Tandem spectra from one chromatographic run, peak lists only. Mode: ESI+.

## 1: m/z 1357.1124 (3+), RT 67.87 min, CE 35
ions <- data.frame(x = c(570.4307, 1154.8855, 1183.5021, 1184.2728, 1192.4832, 1198.6091, 1219.2732, 1231.8639, 1232.5884, 1247.8534, 1297.6355, 1303.4539, 1304.1951, 1304.9226, 1338.1346, 1338.9365, 1404.6150, 1461.1476, 1534.5988, 1591.2789, 1648.2295, 1648.9113, 1649.7057, 1748.9373, 1796.9084, 1797.6799, 1847.5950, 1848.4513),
  rel = c(8, 6, 12, 6, 7, 100, 8, 9, 21, 61, 7, 5, 8, 7, 5, 5, 20, 19, 8, 9, 15, 12, 6, 5, 69, 94, 11, 6))

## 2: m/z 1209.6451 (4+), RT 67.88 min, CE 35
ions <- data.frame(x = c(436.3095, 558.1255, 561.3994, 803.4209, 814.6304, 830.8542, 867.3588, 885.1945, 892.4951, 918.3613, 1029.4528, 1040.2299, 1044.7147, 1047.4503, 1062.1716, 1065.3932, 1080.5574, 1123.4646, 1134.4598, 1167.3906, 1179.3892, 1183.7793, 1191.2839, 1262.3608, 1379.1953, 1457.7350, 1459.2081, 1864.9347),
  rel = c(30, 44, 15, 20, 13, 39, 50, 43, 20, 45, 52, 26, 13, 100, 18, 30, 12, 18, 34, 17, 23, 25, 91, 31, 27, 32, 22, 12))

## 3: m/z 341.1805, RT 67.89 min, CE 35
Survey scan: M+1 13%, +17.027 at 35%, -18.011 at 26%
ions <- data.frame(x = c(160.9811, 247.2549, 305.3639, 323.1823),
  rel = c(3, 6, 3, 100))

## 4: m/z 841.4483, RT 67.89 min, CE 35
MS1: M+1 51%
ions <- data.frame(x = c(558.3754, 590.4078, 661.3502, 679.3796, 703.5211, 752.3463, 787.4800, 805.3669, 823.4312),
  rel = c(8, 26, 7, 100, 3, 5, 7, 6, 3))

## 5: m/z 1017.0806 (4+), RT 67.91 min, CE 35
ions <- data.frame(x = c(307.9659, 341.9203, 578.3655, 655.1904, 677.2079, 693.6438, 703.9487, 725.4346, 778.3772, 854.4679, 855.2987, 869.7034, 879.9819, 908.4359, 917.7513, 934.7130, 1002.3623, 1027.6072, 1028.2380, 1033.4492, 1064.0093, 1120.2708, 1154.7444, 1155.4406, 1174.0608, 1269.3842, 1335.4657, 1401.8531),
  rel = c(19, 19, 34, 83, 45, 26, 82, 30, 49, 38, 50, 37, 30, 31, 21, 45, 23, 80, 20, 32, 62, 59, 31, 100, 34, 31, 25, 20))

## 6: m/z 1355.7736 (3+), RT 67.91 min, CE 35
ions <- data.frame(x = c(570.4491, 1155.0154, 1183.1580, 1183.8223, 1192.7861, 1197.8840, 1198.6823, 1219.0460, 1219.9535, 1232.3756, 1247.1501, 1248.0101, 1297.6447, 1303.7178, 1304.5857, 1338.7118, 1404.2017, 1404.8052, 1460.5111, 1461.4618, 1534.2855, 1591.5087, 1648.8107, 1788.4060, 1796.8798, 1797.6979, 1847.4475, 1848.2380),
  rel = c(8, 7, 5, 12, 5, 7, 97, 9, 5, 29, 13, 54, 7, 13, 10, 6, 12, 9, 12, 10, 8, 9, 32, 6, 65, 100, 8, 10))

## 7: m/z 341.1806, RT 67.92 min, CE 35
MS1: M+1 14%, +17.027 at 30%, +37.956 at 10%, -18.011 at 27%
ions <- data.frame(x = c(121.0697, 134.9737, 146.9806, 217.2097, 247.1854, 323.1990),
  rel = c(3, 4, 5, 3, 4, 100))

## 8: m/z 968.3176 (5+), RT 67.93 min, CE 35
ions <- data.frame(x = c(654.3302, 751.1040, 780.6326, 805.4370, 806.2497, 830.8785, 848.4070, 854.3898, 860.8450, 868.0788, 879.3839, 912.5712, 945.1957, 945.9045, 955.3754, 1016.7002, 1051.9025, 1078.7705, 1102.9263, 1131.3440, 1158.2384, 1164.2761, 1168.5090, 1211.9994, 1261.5773, 1416.2073, 1546.6979, 1647.4987),
  rel = c(39, 41, 25, 55, 31, 30, 32, 33, 77, 64, 40, 30, 25, 87, 44, 46, 26, 30, 100, 41, 47, 93, 29, 63, 78, 34, 29, 22))

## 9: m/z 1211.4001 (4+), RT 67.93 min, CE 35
ions <- data.frame(x = c(433.9554, 778.1262, 885.0559, 896.3995, 1007.6405, 1047.5999, 1048.3660, 1146.6995, 1147.6521, 1155.9987, 1197.6145, 1253.9095, 1257.3074, 1285.1240, 1327.7727, 1351.9064, 1413.1216, 1452.7556, 1460.1093, 1477.9460, 1478.7155, 1758.3329, 1803.3822, 1817.0800),
  rel = c(12, 35, 23, 16, 22, 69, 16, 18, 32, 21, 29, 68, 51, 45, 27, 71, 78, 100, 50, 78, 23, 38, 14, 21))

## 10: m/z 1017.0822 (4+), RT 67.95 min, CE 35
ions <- data.frame(x = c(529.3901, 687.6978, 709.4866, 726.4104, 736.7031, 765.6564, 767.1225, 769.0476, 815.6915, 838.3188, 855.0228, 856.3500, 878.8693, 879.6139, 914.7350, 921.6699, 958.6587, 971.7367, 982.5125, 1028.4460, 1063.7579, 1064.5813, 1155.9899, 1184.0698, 1194.4735, 1248.1737, 1269.7151, 1366.1189),
  rel = c(23, 20, 23, 23, 40, 37, 20, 39, 82, 36, 41, 71, 72, 36, 23, 27, 37, 100, 21, 23, 64, 27, 84, 36, 27, 51, 41, 30))

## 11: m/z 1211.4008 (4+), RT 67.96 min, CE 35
ions <- data.frame(x = c(630.6389, 646.5672, 758.2290, 767.5182, 854.4966, 939.5560, 1024.1394, 1048.5952, 1090.5750, 1121.0967, 1148.5562, 1192.5264, 1193.2378, 1193.8730, 1246.4253, 1257.2888, 1291.9303, 1333.2510, 1370.3408, 1390.5195, 1395.0409, 1463.1069, 1474.7035, 1477.6199, 1575.7455, 1684.8115, 1758.0223, 1876.0504),
  rel = c(31, 50, 22, 68, 89, 23, 27, 30, 46, 35, 32, 50, 35, 23, 27, 79, 36, 65, 27, 34, 93, 73, 21, 100, 47, 65, 72, 76))

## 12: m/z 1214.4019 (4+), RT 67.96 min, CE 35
ions <- data.frame(x = c(686.6891, 819.2543, 889.5535, 902.2971, 1052.3613, 1068.5435, 1101.3380, 1267.0205, 1268.1270, 1314.6946, 1359.2043, 1359.9948, 1476.2186, 1478.2135, 1481.5494, 1498.3226, 1499.5302, 1566.3492, 1666.8624, 1724.5570, 1801.5745, 1863.7255),
  rel = c(45, 27, 25, 31, 70, 15, 11, 67, 38, 49, 22, 26, 42, 15, 36, 21, 43, 24, 27, 13, 11, 100))

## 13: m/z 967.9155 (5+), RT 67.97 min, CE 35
ions <- data.frame(x = c(350.4798, 409.9914, 518.9933, 596.0679, 657.7950, 751.6401, 770.4987, 806.2396, 808.1928, 837.1698, 861.0239, 935.1705, 941.0298, 946.4858, 954.2582, 1055.6453, 1066.2939, 1077.6791, 1103.0211, 1107.2018, 1206.8850, 1246.5923, 1261.4507, 1262.0609, 1385.6262, 1397.5355, 1488.0618, 1867.3948),
  rel = c(6, 7, 4, 16, 6, 8, 9, 22, 10, 5, 5, 11, 6, 18, 10, 10, 12, 6, 100, 8, 5, 7, 41, 7, 9, 11, 6, 7))

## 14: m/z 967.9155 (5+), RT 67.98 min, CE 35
ions <- data.frame(x = c(410.5492, 524.2691, 557.3607, 638.2825, 770.2480, 799.3240, 805.4797, 806.4639, 830.7086, 872.9066, 875.2335, 893.4526, 912.7819, 946.1442, 952.7390, 988.2613, 1054.7698, 1070.5479, 1102.6282, 1129.0116, 1168.2091, 1171.7186, 1212.3389, 1261.5845, 1306.8639, 1460.4686, 1552.5421, 1866.2074),
  rel = c(3, 3, 3, 5, 4, 3, 5, 12, 6, 8, 5, 3, 9, 8, 5, 4, 5, 9, 100, 7, 4, 5, 14, 6, 4, 4, 6, 7))

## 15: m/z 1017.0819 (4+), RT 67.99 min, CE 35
ions <- data.frame(x = c(721.6641, 741.4622, 838.3992, 842.3446, 855.1044, 856.1993, 878.6320, 879.6705, 914.2540, 925.5896, 970.4977, 998.0431, 999.4172, 1000.3966, 1064.3777, 1118.5610, 1120.4185, 1124.4442, 1155.7518, 1156.8456, 1184.3795, 1195.9373, 1198.6174, 1248.1930, 1298.1703, 1373.5776, 1530.4535, 1839.0031),
  rel = c(22, 25, 34, 62, 70, 36, 38, 59, 32, 25, 40, 27, 44, 36, 31, 20, 65, 33, 100, 44, 34, 25, 65, 84, 23, 32, 44, 39))

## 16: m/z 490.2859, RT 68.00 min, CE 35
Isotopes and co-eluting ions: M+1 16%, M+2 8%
ions <- data.frame(x = c(183.9535, 234.9942, 365.1297, 454.4475, 472.3705),
  rel = c(8, 3, 100, 4, 7))

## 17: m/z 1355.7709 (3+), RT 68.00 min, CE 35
ions <- data.frame(x = c(570.4503, 753.4073, 1154.7256, 1183.2325, 1185.9352, 1192.1321, 1197.9398, 1218.5873, 1231.6289, 1247.1663, 1269.1677, 1302.8115, 1303.6498, 1336.7427, 1403.7583, 1460.1473, 1533.9244, 1536.6976, 1554.7157, 1590.8743, 1647.9155, 1704.3203, 1796.5266, 1846.9379),
  rel = c(5, 4, 11, 4, 3, 5, 47, 5, 21, 38, 6, 4, 10, 4, 14, 6, 12, 4, 4, 6, 23, 4, 100, 5))

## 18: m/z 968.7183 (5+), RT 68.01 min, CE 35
ions <- data.frame(x = c(619.5201, 712.7379, 805.6005, 806.6161, 810.0452, 873.0185, 879.7697, 909.3701, 910.0353, 913.6268, 922.0722, 934.9791, 935.5854, 946.6799, 987.4626, 1045.6368, 1054.4250, 1070.2982, 1070.9274, 1103.0842, 1104.0044, 1104.9615, 1107.1464, 1107.7936, 1168.9436, 1212.6110, 1261.3019, 1262.3679),
  rel = c(8, 10, 13, 26, 11, 22, 11, 17, 17, 9, 9, 18, 8, 69, 8, 19, 12, 8, 12, 100, 13, 9, 17, 14, 30, 11, 13, 10))

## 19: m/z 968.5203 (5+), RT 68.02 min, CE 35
ions <- data.frame(x = c(582.6929, 653.9380, 655.2254, 780.0530, 806.3402, 872.8539, 902.5403, 924.5042, 932.5906, 936.3968, 946.3997, 947.6862, 951.4726, 953.3433, 1045.3984, 1054.3656, 1056.5854, 1070.8850, 1072.9238, 1091.9436, 1098.1775, 1102.9725, 1104.1758, 1107.6749, 1163.2678, 1256.0127, 1262.0071, 1431.4214),
  rel = c(7, 26, 10, 8, 37, 6, 8, 9, 9, 8, 100, 7, 12, 9, 15, 19, 6, 78, 17, 8, 9, 68, 12, 27, 8, 36, 29, 24))

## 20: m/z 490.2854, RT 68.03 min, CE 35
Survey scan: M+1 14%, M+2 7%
ions <- data.frame(x = c(146.9831, 365.0481, 454.0090, 454.8761, 472.2859),
  rel = c(4, 100, 3, 4, 5))

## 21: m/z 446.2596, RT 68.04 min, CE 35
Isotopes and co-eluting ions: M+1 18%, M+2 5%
ions <- data.frame(x = c(321.0123, 409.8036, 428.2674, 429.0306, 430.0527),
  rel = c(100, 5, 21, 22, 4))

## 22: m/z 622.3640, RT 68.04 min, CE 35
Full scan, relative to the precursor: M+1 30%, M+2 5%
ions <- data.frame(x = c(190.9715, 234.9854, 278.9647, 322.8821, 455.0977, 496.5616, 497.2277),
  rel = c(13, 16, 7, 10, 9, 15, 100))

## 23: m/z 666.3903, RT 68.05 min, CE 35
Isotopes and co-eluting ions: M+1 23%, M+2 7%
ions <- data.frame(x = c(191.0556, 234.9005, 278.9903, 323.0823, 367.0255, 499.1044, 540.4893, 541.2126),
  rel = c(8, 16, 18, 7, 7, 9, 15, 100))

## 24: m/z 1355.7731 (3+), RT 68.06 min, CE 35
ions <- data.frame(x = c(570.4547, 1154.6289, 1183.2001, 1192.1482, 1198.0955, 1218.7000, 1225.1899, 1231.6736, 1247.2092, 1269.4983, 1297.1910, 1303.5496, 1337.4878, 1403.7898, 1460.3418, 1533.8589, 1536.6865, 1554.6731, 1590.9443, 1630.0841, 1647.9010, 1704.3256, 1787.6996, 1796.4338, 1797.1517, 1847.1427),
  rel = c(9, 4, 11, 10, 57, 7, 6, 29, 43, 4, 5, 10, 5, 9, 11, 5, 3, 4, 5, 4, 15, 5, 6, 100, 4, 9))

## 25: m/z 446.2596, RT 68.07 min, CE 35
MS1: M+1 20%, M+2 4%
ions <- data.frame(x = c(321.1124, 410.0802, 410.8061, 428.1331, 428.9805),
  rel = c(100, 3, 15, 18, 21))

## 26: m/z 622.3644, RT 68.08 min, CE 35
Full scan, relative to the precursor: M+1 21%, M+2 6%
ions <- data.frame(x = c(191.0213, 234.9286, 278.9751, 322.9131, 455.1890, 497.1528),
  rel = c(12, 14, 6, 7, 7, 100))

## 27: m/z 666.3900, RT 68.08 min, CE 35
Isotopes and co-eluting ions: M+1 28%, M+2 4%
ions <- data.frame(x = c(190.9951, 235.0102, 279.0004, 323.0638, 367.0864, 499.1166, 541.1109),
  rel = c(7, 13, 13, 6, 6, 10, 100))

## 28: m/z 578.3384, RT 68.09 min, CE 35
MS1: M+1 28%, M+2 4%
ions <- data.frame(x = c(191.0641, 235.0119, 278.9488, 410.9461, 453.0372),
  rel = c(10, 8, 6, 11, 100))

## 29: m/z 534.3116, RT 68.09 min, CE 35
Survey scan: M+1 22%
ions <- data.frame(x = c(190.9308, 278.9622, 366.9996, 409.0289),
  rel = c(9, 5, 6, 100))

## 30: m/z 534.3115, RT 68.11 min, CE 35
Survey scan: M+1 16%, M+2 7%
ions <- data.frame(x = c(191.0404, 278.9729, 367.1099, 409.0126),
  rel = c(10, 4, 8, 100))

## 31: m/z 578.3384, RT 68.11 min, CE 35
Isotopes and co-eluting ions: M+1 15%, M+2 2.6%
ions <- data.frame(x = c(190.9655, 235.0112, 279.0116, 411.1733, 453.0209),
  rel = c(11, 10, 6, 9, 100))

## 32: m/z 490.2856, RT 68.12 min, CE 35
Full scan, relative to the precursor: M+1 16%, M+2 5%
ions <- data.frame(x = c(146.9457, 365.0740, 366.1078, 455.3802, 473.4298),
  rel = c(3, 36, 100, 3, 6))

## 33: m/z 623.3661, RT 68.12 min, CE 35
ions <- data.frame(x = c(190.9681, 192.0986, 234.9303, 236.0267, 278.9712, 280.0291, 323.0447, 324.0424, 455.1016, 456.0887, 497.1425, 498.1711),
  rel = c(9, 5, 14, 7, 4, 6, 4, 5, 6, 7, 50, 100))

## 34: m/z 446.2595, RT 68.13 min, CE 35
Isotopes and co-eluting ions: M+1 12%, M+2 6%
ions <- data.frame(x = c(255.1032, 293.1218, 311.3006, 321.1327, 322.0353, 335.2651, 343.8621, 401.4543, 411.4338, 429.3732),
  rel = c(7, 5, 5, 36, 100, 4, 4, 6, 26, 53))

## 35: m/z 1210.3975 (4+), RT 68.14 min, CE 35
ions <- data.frame(x = c(410.2603, 696.0059, 981.1572, 1036.2383, 1047.1615, 1054.5186, 1163.6433, 1165.8262, 1195.3776, 1251.6737, 1255.7389, 1261.3702, 1355.9484, 1358.5294, 1393.5385, 1421.2838, 1427.2404, 1441.6008, 1451.1793, 1458.1100, 1464.7579, 1466.8793, 1470.2930, 1476.2589, 1756.1639, 1757.0165, 1758.0646, 1900.6342),
  rel = c(5, 6, 7, 8, 10, 10, 13, 5, 4, 6, 9, 56, 10, 5, 42, 8, 25, 4, 5, 5, 6, 6, 65, 100, 7, 6, 5, 5))

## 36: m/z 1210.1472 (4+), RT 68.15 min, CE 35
ions <- data.frame(x = c(645.2845, 1036.3427, 1047.0568, 1054.3495, 1120.2198, 1127.7241, 1155.4153, 1183.6964, 1191.6558, 1253.9640, 1261.5393, 1274.9579, 1355.4730, 1357.5184, 1393.2505, 1450.6837, 1451.7926, 1460.6243, 1461.6630, 1463.9048, 1464.9360, 1469.7191, 1475.9977, 1513.4235, 1596.3357, 1756.5730, 1757.4528, 1791.7260),
  rel = c(18, 35, 33, 21, 18, 15, 18, 16, 42, 17, 21, 25, 17, 34, 25, 16, 23, 16, 23, 30, 24, 21, 100, 18, 15, 19, 22, 30))

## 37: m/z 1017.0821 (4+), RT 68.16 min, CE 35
ions <- data.frame(x = c(514.4998, 662.3495, 737.1298, 761.2362, 765.8204, 850.9032, 878.4064, 879.4614, 957.4858, 970.5369, 981.6503, 998.7402, 1063.4075, 1077.3389, 1120.5382, 1126.0402, 1127.4647, 1155.1934, 1183.9392, 1198.4033, 1211.5798, 1212.7781, 1247.3130, 1267.8972, 1268.7786, 1297.6238, 1372.6359, 1572.6401),
  rel = c(9, 20, 18, 23, 14, 13, 15, 10, 17, 32, 10, 27, 27, 62, 11, 16, 13, 100, 16, 10, 18, 15, 21, 14, 31, 30, 10, 17))

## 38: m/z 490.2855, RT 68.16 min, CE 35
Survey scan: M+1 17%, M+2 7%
ions <- data.frame(x = c(365.0993, 366.2183, 455.1937, 473.3425),
  rel = c(47, 100, 8, 4))

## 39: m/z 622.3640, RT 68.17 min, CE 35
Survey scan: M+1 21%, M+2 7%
ions <- data.frame(x = c(190.9247, 191.9921, 234.9465, 236.0759, 279.1003, 323.2516, 324.1909, 456.0609, 497.1248, 498.1876),
  rel = c(9, 4, 11, 6, 4, 4, 3, 7, 38, 100))

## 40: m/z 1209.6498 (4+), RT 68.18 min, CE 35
ions <- data.frame(x = c(654.5924, 809.5198, 852.1315, 916.9944, 950.9221, 1046.5735, 1047.2986, 1054.7206, 1158.5564, 1191.2959, 1255.5962, 1261.5039, 1284.1095, 1356.0883, 1357.3551, 1393.3696, 1421.2145, 1427.0837, 1450.2909, 1451.6245, 1459.6449, 1464.0889, 1470.9409, 1476.5557, 1496.8514, 1507.9136, 1765.1902, 1798.5168),
  rel = c(49, 29, 48, 32, 100, 51, 33, 24, 28, 55, 24, 57, 20, 43, 23, 61, 31, 61, 22, 81, 39, 48, 80, 79, 25, 59, 24, 20))

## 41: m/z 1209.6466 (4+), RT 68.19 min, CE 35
ions <- data.frame(x = c(658.3542, 944.9778, 1054.5967, 1055.4453, 1164.0273, 1192.5496, 1212.3572, 1249.3918, 1251.7727, 1255.1893, 1256.1038, 1261.3406, 1284.9419, 1310.0935, 1332.8518, 1349.9445, 1356.1125, 1356.9161, 1393.7404, 1421.2212, 1427.3444, 1428.1870, 1470.0167, 1470.9479, 1476.2542, 1476.8568, 1792.6598, 1891.8650),
  rel = c(5, 4, 10, 5, 6, 6, 5, 6, 10, 15, 9, 43, 4, 4, 5, 6, 31, 4, 33, 7, 35, 6, 35, 9, 100, 4, 5, 6))

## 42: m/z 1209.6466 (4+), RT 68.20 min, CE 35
ions <- data.frame(x = c(410.6986, 645.4858, 1036.4967, 1054.4458, 1098.7014, 1126.8804, 1163.2449, 1163.9016, 1165.0432, 1252.5463, 1255.6587, 1261.4850, 1262.1837, 1273.3345, 1355.9202, 1381.5631, 1393.7928, 1421.5997, 1427.4645, 1470.4203, 1471.0927, 1476.4968),
  rel = c(5, 4, 3, 8, 5, 4, 3, 4, 4, 6, 17, 26, 10, 3, 3, 3, 23, 3, 16, 24, 11, 100))

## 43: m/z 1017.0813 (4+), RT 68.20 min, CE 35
ions <- data.frame(x = c(308.1639, 463.1823, 519.0774, 531.5765, 561.7063, 579.5225, 667.2324, 689.3348, 707.5200, 722.1342, 726.0881, 755.3882, 787.2578, 811.4280, 813.4113, 854.3517, 886.6776, 887.5569, 888.7568, 931.4033, 941.6050, 962.9275, 987.4541, 990.1477, 1077.3716, 1166.3080, 1272.2231),
  rel = c(13, 15, 29, 24, 13, 21, 31, 19, 31, 35, 19, 12, 35, 20, 26, 73, 25, 23, 18, 18, 13, 47, 100, 43, 57, 55, 47))

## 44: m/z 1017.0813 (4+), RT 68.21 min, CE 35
ions <- data.frame(x = c(707.5981, 737.3179, 765.4927, 815.6219, 850.8104, 854.7417, 878.7255, 891.2812, 914.1641, 957.3307, 970.7153, 985.4291, 987.5720, 998.1677, 999.4281, 1053.2499, 1063.5911, 1120.1177, 1126.3776, 1154.6158, 1155.8402, 1156.6902, 1157.5956, 1183.5546, 1192.2391, 1218.8630, 1247.8887, 1268.5587),
  rel = c(15, 34, 25, 28, 15, 13, 66, 12, 16, 28, 32, 12, 14, 13, 13, 12, 39, 12, 15, 19, 100, 15, 14, 39, 27, 30, 19, 40))

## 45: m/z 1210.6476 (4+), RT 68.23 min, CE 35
ions <- data.frame(x = c(410.4841, 679.2908, 1030.2540, 1036.7584, 1048.4127, 1054.3663, 1055.3844, 1095.0852, 1102.9606, 1168.9755, 1255.8472, 1261.2119, 1261.8409, 1332.3943, 1355.9164, 1393.7928, 1427.6145, 1451.6061, 1464.3981, 1470.4945, 1475.8706, 1476.5897, 1477.4513, 1601.4186),
  rel = c(7, 4, 5, 5, 3, 7, 4, 5, 5, 3, 9, 7, 25, 5, 12, 35, 24, 4, 7, 47, 14, 100, 8, 3))

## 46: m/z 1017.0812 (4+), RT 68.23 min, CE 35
ions <- data.frame(x = c(496.5527, 511.3555, 535.5875, 613.0173, 662.7241, 704.8582, 778.0304, 818.5028, 836.6257, 837.7612, 854.4119, 855.5951, 863.5503, 878.4282, 880.4626, 928.0631, 953.1716, 1000.7709, 1122.6755, 1254.8710, 1267.8501, 1372.5400),
  rel = c(10, 14, 49, 30, 24, 31, 48, 17, 65, 21, 53, 14, 17, 34, 38, 30, 85, 100, 87, 37, 19, 40))

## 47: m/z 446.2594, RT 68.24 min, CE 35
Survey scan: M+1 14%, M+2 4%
ions <- data.frame(x = c(145.9775, 287.2877, 303.3196, 320.9982, 322.0380, 401.1763, 406.0212, 410.9198, 428.2224, 429.4867, 430.3595),
  rel = c(3, 6, 3, 49, 100, 8, 4, 19, 3, 46, 5))

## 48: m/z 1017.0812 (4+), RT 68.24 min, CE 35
ions <- data.frame(x = c(585.2352, 814.2041, 815.8978, 816.8020, 822.9813, 829.2861, 855.7253, 878.7089, 879.3593, 887.9971, 914.0782, 914.9552, 942.0587, 971.1797, 1062.8049, 1063.6354, 1119.9692, 1120.7323, 1121.3716, 1155.1200, 1156.3464, 1183.6735, 1198.4137, 1203.0791, 1212.6873, 1219.5566, 1247.5781, 1248.2559),
  rel = c(17, 18, 18, 14, 14, 17, 35, 41, 59, 14, 40, 18, 15, 96, 23, 48, 23, 17, 15, 100, 41, 23, 14, 49, 25, 35, 25, 18))

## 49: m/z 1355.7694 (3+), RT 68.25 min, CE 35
ions <- data.frame(x = c(570.4253, 1183.1606, 1183.7905, 1192.9586, 1198.2583, 1218.8047, 1231.9155, 1247.1691, 1247.8640, 1303.6274, 1304.3809, 1338.2250, 1403.7188, 1404.3705, 1460.3862, 1534.0084, 1554.7159, 1590.6523, 1591.4581, 1647.6825, 1648.3904, 1704.6724, 1748.3483, 1788.1532, 1796.0369, 1796.9305, 1846.8895, 1847.7147),
  rel = c(5, 7, 4, 3, 58, 11, 18, 22, 19, 9, 6, 5, 4, 9, 11, 7, 4, 3, 7, 5, 18, 3, 4, 5, 4, 100, 3, 7))

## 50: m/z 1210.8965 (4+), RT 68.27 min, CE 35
ions <- data.frame(x = c(410.2256, 824.1218, 959.5048, 1036.2189, 1048.1194, 1054.3569, 1055.4883, 1103.3333, 1168.7817, 1252.9086, 1255.7764, 1261.7400, 1262.5383, 1332.5801, 1344.5454, 1350.1887, 1356.2294, 1388.2672, 1394.0536, 1427.6700, 1428.3733, 1451.2922, 1464.9747, 1470.7990, 1476.7966, 1477.8375, 1695.0829, 1756.3917),
  rel = c(5, 5, 5, 5, 3, 5, 7, 16, 8, 8, 9, 54, 22, 4, 9, 7, 19, 3, 44, 13, 13, 5, 5, 45, 100, 5, 3, 3))

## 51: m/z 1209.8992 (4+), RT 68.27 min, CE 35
ions <- data.frame(x = c(374.4216, 568.9573, 653.8400, 847.1766, 885.2188, 927.8303, 1047.6093, 1060.5934, 1120.3674, 1124.0159, 1140.1628, 1154.2019, 1155.8003, 1191.1091, 1191.8199, 1193.8954, 1228.1213, 1249.2158, 1252.2332, 1255.8433, 1261.1917, 1264.5068, 1355.4425, 1475.8726, 1557.8531, 1601.4160, 1764.3499, 1767.0717),
  rel = c(25, 42, 50, 37, 21, 40, 26, 29, 27, 20, 18, 48, 34, 38, 22, 26, 48, 93, 22, 55, 21, 36, 33, 100, 23, 33, 29, 18))

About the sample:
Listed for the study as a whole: Petroselinum crispum, blank sample
Mass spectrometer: LTQ-FT (Thermo Fisher Scientific)
Run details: tissue: shoot; treatment: greenhouse grown, 34S labeled; organism: Petroselinum crispum; cultivar: Paramount
Project: LC-MS analysis of parsley
Repository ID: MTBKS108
